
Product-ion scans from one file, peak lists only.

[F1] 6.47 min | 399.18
53.22[27]
55.79[26]
69.65[28]
95.54[25]
112.65[27]
119.47[27]
215.99[183]
216.01[39]
229.05[1000]
350.70[32]
358.54[29]
399.18[605]

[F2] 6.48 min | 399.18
65.62[844]
78.92[785]
86.85[752]
98.35[845]
115.64[976]
127.31[1000]
173.60[826]
221.12[926]

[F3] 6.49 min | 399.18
75.33[77]
83.11[71]
229.05[1000]

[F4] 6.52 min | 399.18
57.01[27]
70.31[23]
125.53[24]
199.04[35]
215.99[159]
216.56[23]
229.05[1000]
399.18[579]

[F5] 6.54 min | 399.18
57.26[29]
80.89[24]
103.64[28]
138.80[27]
215.98[79]
216.01[43]
229.05[1000]
399.18[534]

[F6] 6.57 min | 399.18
50.60[77]
55.29[78]
108.59[79]
138.54[93]
184.15[87]
229.05[1000]
399.18[90]

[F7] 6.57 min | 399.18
51.52[34]
53.40[34]
99.10[34]
123.50[42]
128.90[36]
199.37[32]
215.98[70]
216.00[100]
229.05[1000]
232.51[45]
300.42[34]
399.18[655]

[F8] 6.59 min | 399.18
57.12[30]
59.79[27]
63.86[27]
66.69[27]
71.49[26]
111.69[29]
169.14[34]
195.28[29]
215.98[59]
216.01[81]
229.05[1000]
399.18[461]

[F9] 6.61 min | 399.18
87.67[839]
107.86[767]
144.33[923]
193.23[932]
231.55[1000]
252.81[847]
330.05[893]

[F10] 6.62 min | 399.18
55.11[86]
69.46[79]
74.68[83]
81.65[85]
86.61[85]
89.57[95]
127.63[89]
136.27[116]
221.12[107]
229.05[1000]
260.19[110]

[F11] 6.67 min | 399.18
58.39[35]
118.74[35]
125.48[34]
144.09[38]
216.01[169]
229.05[1000]
240.28[35]
399.18[442]

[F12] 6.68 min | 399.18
56.14[786]
57.27[752]
65.79[808]
69.97[817]
190.12[896]
194.93[872]
212.21[1000]

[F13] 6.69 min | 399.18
71.46[89]
84.60[85]
86.65[84]
116.91[78]
135.17[83]
162.14[95]
167.64[87]
229.05[1000]

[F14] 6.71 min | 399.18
55.45[608]
74.02[574]
76.49[614]
128.63[703]
145.15[743]
162.68[751]
183.24[683]
221.11[1000]

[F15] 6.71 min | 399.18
71.62[129]
79.64[107]
79.94[107]
98.27[124]
139.17[114]
189.29[114]
229.05[1000]
389.17[132]

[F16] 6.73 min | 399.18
53.06[635]
53.62[459]
55.45[504]
78.08[628]
97.47[522]
98.90[621]
130.93[610]
139.29[560]
221.12[1000]
240.31[592]
258.92[578]
345.27[546]

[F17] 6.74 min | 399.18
56.80[133]
60.58[118]
62.74[171]
63.19[145]
69.54[175]
125.86[127]
229.05[1000]
241.22[134]

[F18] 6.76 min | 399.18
65.51[943]
115.21[969]
139.14[926]
147.25[948]
154.38[870]
193.24[1000]
289.53[988]

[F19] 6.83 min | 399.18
114.55[967]
221.13[1000]
238.70[920]

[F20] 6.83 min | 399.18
74.66[77]
77.35[68]
93.23[65]
100.57[84]
216.01[332]
229.05[1000]
383.11[79]
399.18[635]
